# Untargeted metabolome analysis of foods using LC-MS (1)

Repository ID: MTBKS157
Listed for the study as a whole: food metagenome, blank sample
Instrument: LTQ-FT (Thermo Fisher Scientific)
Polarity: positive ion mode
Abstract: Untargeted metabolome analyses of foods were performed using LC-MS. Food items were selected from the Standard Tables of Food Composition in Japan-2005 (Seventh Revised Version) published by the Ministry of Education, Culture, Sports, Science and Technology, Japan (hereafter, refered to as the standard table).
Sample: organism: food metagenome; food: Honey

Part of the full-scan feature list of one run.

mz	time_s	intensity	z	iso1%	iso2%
829.281	837	5.6e4	-	-	-
368.301	837	4.1e4	-	-	-
266.095	837	3.3e4	-	-	-
518.960	837	3.1e4	-	-	-
469.145	837	2.6e4	-	-	-
381.079	839	6.8e4	-	-	-
920.737	839	6.1e4	-	-	-
345.139	839	4.1e4	-	-	-
686.241	839	3.6e4	-	-	-
325.121	839	3.5e4	-	-	-
218.102	839	2.1e4	-	-	-
326.123	839	1.7e4	-	-	-
342.139	841	5.3e4	-	-	-
261.097	841	4.3e4	-	-	-
613.854	841	3.3e4	-	-	-
273.096	841	3.1e4	-	-	-
219.026	841	3.0e4	-	-	-
519.191	841	2.9e4	-	-	-
323.097	841	2.6e4	-	-	-
259.081	842	5.7e4	-	-	-
349.113	842	4.3e4	-	-	-
243.086	842	3.0e4	-	-	-
427.137	842	2.5e4	-	-	-
310.112	842	2.3e4	-	-	-
163.846	842	2.2e4	-	-	-
327.688	842	2.2e4	-	-	-
505.189	842	1.8e4	-	-	-
279.107	844	6.4e4	-	-	-
543.131	844	6.1e4	-	-	-
445.154	844	4.4e4	-	-	-
321.118	844	4.3e4	-	-	-
471.171	844	2.3e4	-	-	-
327.107	844	1.5e4	-	-	-
358.142	845	6.9e4	-	-	-
337.112	845	4.8e4	-	-	-
1109.263	845	4.7e4	-	-	-
543.192	845	2.6e4	-	-	-
847.278	845	1.8e4	-	-	-
1104.829	847	6.4e4	-	-	-
353.107	847	4.3e4	-	-	-
963.529	847	3.3e4	-	-	-
292.102	847	2.2e4	-	-	-
240.107	847	2.1e4	-	-	-
343.102	847	1.9e4	-	-	-
441.161	847	1.7e4	-	-	-
325.078	847	1.6e4	-	-	-
670.707	849	3.2e4	-	-	-
341.108	849	2.4e4	-	-	-
490.172	849	2.0e4	-	-	-
297.118	850	6.6e4	-	-	-
517.591	850	3.2e4	-	-	-
391.123	850	3.1e4	-	-	-
1026.370	850	3.0e4	-	-	-
326.110	850	2.7e4	-	-	-
487.144	850	2.4e4	-	-	-
452.148	852	6.6e4	-	-	-
325.101	852	6.5e4	-	-	-
309.118	852	5.6e4	-	-	-
342.139	852	4.9e4	-	-	-
415.144	852	4.7e4	-	-	-
409.133	852	4.1e4	-	-	-
385.091	852	3.3e4	-	-	-
636.270	852	3.2e4	-	-	-
199.060	852	2.4e4	-	-	-
523.206	852	2.2e4	-	-	-
381.079	853	7.8e4	-	-	-
474.217	853	7.4e4	-	-	-
308.105	853	6.9e4	-	-	-
195.086	853	5.1e4	-	-	-
273.097	853	4.9e4	-	-	-
638.036	853	4.2e4	-	-	-
345.139	853	4.0e4	-	-	-
709.197	853	3.2e4	-	-	-
651.222	853	3.0e4	-	-	-
685.257	853	2.3e4	-	-	-
675.778	853	2.0e4	-	-	-
343.120	855	6.8e4	-	-	-
397.133	855	5.3e4	-	-	-
298.061	855	3.4e4	-	-	-
186.075	855	3.2e4	-	-	-
421.133	855	3.1e4	-	-	-
849.063	855	2.8e4	-	-	-
283.102	855	2.7e4	-	-	-
428.148	856	6.4e4	-	-	-
502.229	856	6.2e4	-	-	-
259.081	856	5.9e4	-	-	-
409.134	856	5.1e4	-	-	-
847.292	856	3.5e4	-	-	-
415.123	856	3.4e4	-	-	-
310.113	856	3.3e4	-	-	-
613.863	856	2.6e4	-	-	-
337.112	856	2.3e4	-	-	-
433.134	858	7.7e4	-	-	-
460.377	858	7.5e4	-	-	-
290.095	858	6.2e4	-	-	-
342.139	858	5.3e4	-	-	-
323.097	858	3.7e4	-	-	-
291.107	858	3.2e4	-	-	-
379.088	858	2.3e4	-	-	-
222.097	858	2.2e4	-	-	-
